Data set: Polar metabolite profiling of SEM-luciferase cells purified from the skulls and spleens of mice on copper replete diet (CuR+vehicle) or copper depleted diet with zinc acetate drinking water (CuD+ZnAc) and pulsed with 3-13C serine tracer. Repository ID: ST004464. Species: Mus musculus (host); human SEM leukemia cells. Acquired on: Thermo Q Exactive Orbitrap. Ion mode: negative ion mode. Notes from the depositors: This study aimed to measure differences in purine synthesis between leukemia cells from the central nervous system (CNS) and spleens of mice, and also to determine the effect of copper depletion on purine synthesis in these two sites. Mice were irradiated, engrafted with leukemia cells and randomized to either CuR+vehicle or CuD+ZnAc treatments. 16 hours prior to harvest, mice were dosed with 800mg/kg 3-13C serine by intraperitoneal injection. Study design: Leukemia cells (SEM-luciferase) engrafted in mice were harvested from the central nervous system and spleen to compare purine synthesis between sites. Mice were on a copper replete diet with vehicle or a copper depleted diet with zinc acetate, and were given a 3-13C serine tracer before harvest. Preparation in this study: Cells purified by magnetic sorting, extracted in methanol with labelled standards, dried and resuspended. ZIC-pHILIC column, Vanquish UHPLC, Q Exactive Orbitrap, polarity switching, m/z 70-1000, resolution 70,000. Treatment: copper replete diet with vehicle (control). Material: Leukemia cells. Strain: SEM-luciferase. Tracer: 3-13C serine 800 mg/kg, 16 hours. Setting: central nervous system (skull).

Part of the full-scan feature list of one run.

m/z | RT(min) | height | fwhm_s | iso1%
145.052 | 1.31 | 4.3e5 | 5 | -
175.063 | 1.31 | 3.6e5 | 7 | -
122.036 | 1.31 | 2.9e5 | 8 | -
133.052 | 1.31 | 2.7e5 | 8 | -
182.932 | 1.31 | 2.6e5 | 96 | -
189.079 | 1.31 | 2.6e5 | 7 | -
177.079 | 1.31 | 2.4e5 | 8 | -
198.079 | 1.31 | 2.2e5 | 16 | -
162.068 | 1.31 | 2.1e5 | 12 | -
202.074 | 1.31 | 2.1e5 | 7 | -
147.068 | 1.31 | 1.9e5 | 21 | -
186.079 | 1.31 | 1.7e5 | 22 | -
228.090 | 1.31 | 1.7e5 | 14 | -
144.057 | 1.31 | 1.5e5 | 8 | -
161.047 | 1.31 | 1.4e5 | 14 | -
108.021 | 1.31 | 1.4e5 | 12 | -
149.047 | 1.31 | 1.4e5 | 11 | -
146.073 | 1.31 | 1.4e5 | 22 | -
166.958 | 1.33 | 4.9e5 | 102 | -
114.937 | 1.33 | 3.5e5 | 22 | -
122.968 | 1.37 | 1.2e6 | 99 | -
125.900 | 1.37 | 2.8e5 | 12 | -
82.041 | 1.37 | 1.4e5 | 39 | -
171.961 | 1.43 | 1.6e5 | 80 | -
204.914 | 1.49 | 7.9e5 | 92 | -
188.940 | 1.49 | 6.6e5 | 84 | -
114.937 | 1.49 | 2.9e5 | 6 | -
337.186 | 1.49 | 1.6e5 | 63 | -
106.041 | 1.51 | 3.2e6 | 5 | -
107.037 | 1.51 | 5.4e5 | 11 | -
130.042 | 1.51 | 3.0e5 | 7 | -
123.057 | 1.51 | 2.5e5 | 33 | -
185.119 | 1.51 | 1.4e5 | 72 | -
125.901 | 1.53 | 2.3e5 | 9 | -
100.986 | 1.57 | 2.3e6 | 76 | -
135.971 | 1.63 | 2.9e5 | 79 | -
232.925 | 1.63 | 2.5e5 | 16 | -
226.997 | 1.63 | 1.9e5 | 8 | -
297.884 | 1.63 | 1.8e5 | 5 | -
295.886 | 1.64 | 1.9e5 | 8 | -
844.529 | 1.64 | 1.8e5 | 5 | -
187.135 | 1.64 | 1.5e5 | 58 | -
775.555 | 1.66 | 7.1e5 | 10 | 59
867.523 | 1.66 | 5.3e5 | 9 | 50
393.771 | 1.66 | 4.4e5 | 15 | -
821.538 | 1.66 | 3.8e5 | 8 | 50
907.538 | 1.66 | 3.7e5 | 10 | 59
869.539 | 1.66 | 2.7e5 | 14 | -
909.555 | 1.66 | 2.5e5 | 12 | -
860.546 | 1.66 | 2.4e5 | 7 | -
913.586 | 1.66 | 2.2e5 | 12 | -
845.541 | 1.66 | 2.0e5 | 9 | -
270.136 | 1.66 | 1.6e5 | 7 | -
747.523 | 1.68 | 3.1e6 | 9 | 54
788.552 | 1.68 | 2.9e6 | 16 | 51
883.542 | 1.68 | 2.5e6 | 10 | 51
786.536 | 1.68 | 1.9e6 | 12 | 49
810.535 | 1.68 | 1.4e6 | 9 | 58
462.258 | 1.68 | 1.4e6 | 10 | 42
834.535 | 1.68 | 1.2e6 | 10 | 71
773.540 | 1.68 | 1.0e6 | 9 | 49
484.307 | 1.68 | 9.9e5 | 10 | -
865.510 | 1.68 | 8.9e5 | 9 | 59
861.557 | 1.68 | 8.1e5 | 12 | 54
812.550 | 1.68 | 7.8e5 | 10 | 53
461.251 | 1.68 | 7.1e5 | 12 | 76
771.524 | 1.68 | 5.9e5 | 9 | 47
838.568 | 1.68 | 5.8e5 | 13 | 59
819.524 | 1.68 | 5.7e5 | 8 | 39
769.509 | 1.68 | 5.4e5 | 10 | 53
797.540 | 1.68 | 3.9e5 | 12 | 57
273.128 | 1.68 | 3.7e5 | 9 | -
332.175 | 1.68 | 3.7e5 | 9 | 40
765.187 | 1.68 | 3.5e5 | 6 | -
534.304 | 1.68 | 3.4e5 | 8 | -
761.523 | 1.68 | 3.4e5 | 6 | -
824.552 | 1.68 | 3.3e5 | 8 | -
465.306 | 1.68 | 3.3e5 | 9 | -
784.520 | 1.68 | 3.0e5 | 10 | -
795.524 | 1.68 | 3.0e5 | 7 | 64
833.523 | 1.68 | 2.9e5 | 12 | -
325.169 | 1.68 | 2.6e5 | 10 | -
98.398 | 1.68 | 2.5e5 | 6 | -
392.762 | 1.68 | 2.2e5 | 8 | -
124.052 | 1.68 | 2.2e5 | 33 | -
309.154 | 1.68 | 2.1e5 | 40 | -
800.554 | 1.68 | 1.4e5 | 6 | -
841.511 | 1.68 | 1.4e5 | 7 | -
473.284 | 1.70 | 1.1e6 | 15 | 31
132.057 | 1.70 | 9.4e5 | 5 | -
857.525 | 1.70 | 5.5e5 | 16 | 58
381.245 | 1.70 | 4.8e5 | 15 | -
171.068 | 1.70 | 4.6e5 | 25 | -
136.052 | 1.70 | 4.2e5 | 5 | -
327.192 | 1.70 | 3.6e5 | 111 | -
843.526 | 1.70 | 3.1e5 | 8 | -
159.068 | 1.70 | 3.1e5 | 8 | -
911.572 | 1.70 | 2.9e5 | 9 | 71
353.217 | 1.70 | 2.8e5 | 28 | -
434.310 | 1.70 | 2.7e5 | 6 | -
475.266 | 1.70 | 2.3e5 | 10 | -
449.250 | 1.70 | 2.0e5 | 7 | -
832.518 | 1.70 | 2.0e5 | 8 | -
802.567 | 1.70 | 1.9e5 | 8 | -
131.072 | 1.70 | 1.8e5 | 12 | -
98.396 | 1.70 | 1.7e5 | 7 | -
654.306 | 1.72 | 1.9e6 | 8 | 25
764.529 | 1.72 | 1.1e6 | 31 | 49
312.292 | 1.72 | 5.4e5 | 11 | -
859.540 | 1.72 | 5.1e5 | 13 | -
945.361 | 1.72 | 4.5e5 | 8 | -
745.508 | 1.72 | 4.4e5 | 9 | 75
321.210 | 1.72 | 3.6e5 | 28 | -
627.504 | 1.72 | 3.5e5 | 8 | -
333.281 | 1.72 | 3.4e5 | 9 | -
353.202 | 1.72 | 3.4e5 | 15 | -
826.565 | 1.72 | 2.2e5 | 6 | -
870.594 | 1.74 | 2.5e6 | 50 | 46
298.158 | 1.74 | 6.9e5 | 62 | -
722.518 | 1.74 | 6.5e5 | 31 | 36
282.281 | 1.74 | 5.7e5 | 13 | -
751.554 | 1.74 | 5.6e5 | 65 | 53
740.528 | 1.74 | 5.5e5 | 24 | -
760.521 | 1.74 | 5.2e5 | 14 | -
367.230 | 1.74 | 4.7e5 | 15 | -
828.581 | 1.74 | 4.6e5 | 47 | -
352.324 | 1.74 | 4.2e5 | 78 | -
626.274 | 1.74 | 4.1e5 | 13 | -
575.136 | 1.74 | 3.7e5 | 9 | -
337.206 | 1.74 | 3.7e5 | 11 | -
844.578 | 1.76 | 2.6e6 | 60 | 51
868.578 | 1.76 | 1.9e6 | 70 | 62
265.149 | 1.76 | 1.8e6 | 17 | -
309.281 | 1.76 | 1.8e6 | 15 | 26
253.218 | 1.76 | 1.6e6 | 18 | 18
327.234 | 1.76 | 1.4e6 | 8 | -
269.249 | 1.76 | 1.1e6 | 16 | -
328.287 | 1.76 | 9.3e5 | 11 | -
742.544 | 1.76 | 8.5e5 | 48 | -
423.036 | 1.76 | 8.1e5 | 25 | -
331.265 | 1.76 | 7.6e5 | 9 | -
307.265 | 1.76 | 6.4e5 | 10 | -
892.576 | 1.76 | 6.0e5 | 23 | 42
421.228 | 1.76 | 5.2e5 | 33 | -
337.313 | 1.76 | 5.2e5 | 21 | -
352.287 | 1.76 | 5.1e5 | 8 | -
363.979 | 1.76 | 5.0e5 | 32 | -
312.974 | 1.76 | 4.4e5 | 6 | -
896.606 | 1.76 | 4.2e5 | 16 | -
305.250 | 1.76 | 4.0e5 | 11 | -
311.297 | 1.76 | 3.9e5 | 15 | -
305.020 | 1.76 | 3.8e5 | 25 | -
318.981 | 1.76 | 3.0e5 | 7 | -
365.344 | 1.76 | 2.9e5 | 11 | -
890.560 | 1.76 | 2.9e5 | 13 | -
671.468 | 1.76 | 2.5e5 | 7 | -
576.131 | 1.76 | 2.4e5 | 17 | -
341.208 | 1.76 | 2.2e5 | 61 | -
186.114 | 1.76 | 1.7e5 | 15 | -
820.577 | 1.78 | 4.5e6 | 75 | 51
846.594 | 1.78 | 3.4e6 | 76 | 54
818.561 | 1.78 | 2.5e6 | 54 | 50
842.563 | 1.78 | 2.2e6 | 60 | 64
766.547 | 1.78 | 1.6e6 | 65 | -
248.081 | 1.78 | 1.3e6 | 15 | -
793.549 | 1.78 | 1.1e6 | 29 | -
416.949 | 1.78 | 1.1e6 | 22 | -
268.984 | 1.78 | 8.5e5 | 8 | -
369.982 | 1.78 | 8.5e5 | 8 | -
570.129 | 1.78 | 6.9e5 | 18 | -
894.592 | 1.78 | 6.8e5 | 22 | 42
384.058 | 1.78 | 6.7e5 | 20 | -
382.999 | 1.78 | 6.4e5 | 22 | -
329.250 | 1.78 | 6.4e5 | 11 | -
854.597 | 1.78 | 4.5e5 | 61 | -
179.018 | 1.78 | 4.2e5 | 23 | -
154.996 | 1.78 | 3.1e5 | 10 | -
555.276 | 1.78 | 2.7e5 | 7 | -
235.171 | 1.78 | 2.7e5 | 8 | -
364.988 | 1.80 | 3.3e6 | 25 | -
506.980 | 1.80 | 1.8e6 | 24 | 25
279.234 | 1.80 | 1.4e6 | 16 | -
269.213 | 1.80 | 1.2e6 | 33 | 24
224.003 | 1.80 | 1.2e6 | 24 | -
241.218 | 1.80 | 1.1e6 | 19 | -
279.161 | 1.80 | 1.0e6 | 25 | -
277.182 | 1.80 | 1.0e6 | 24 | -
271.229 | 1.80 | 8.7e5 | 25 | -
284.260 | 1.80 | 6.6e5 | 10 | -
168.967 | 1.80 | 5.7e5 | 25 | -
482.256 | 1.80 | 5.4e5 | 23 | -
388.062 | 1.80 | 5.3e5 | 16 | -
394.008 | 1.80 | 5.0e5 | 23 | -
717.185 | 1.80 | 3.6e5 | 7 | -
804.581 | 1.80 | 3.4e5 | 28 | -
150.015 | 1.80 | 3.3e5 | 10 | -
313.176 | 1.80 | 2.9e5 | 65 | -
135.046 | 1.80 | 2.7e5 | 13 | -
448.244 | 1.80 | 2.6e5 | 15 | -
174.017 | 1.80 | 2.6e5 | 18 | -
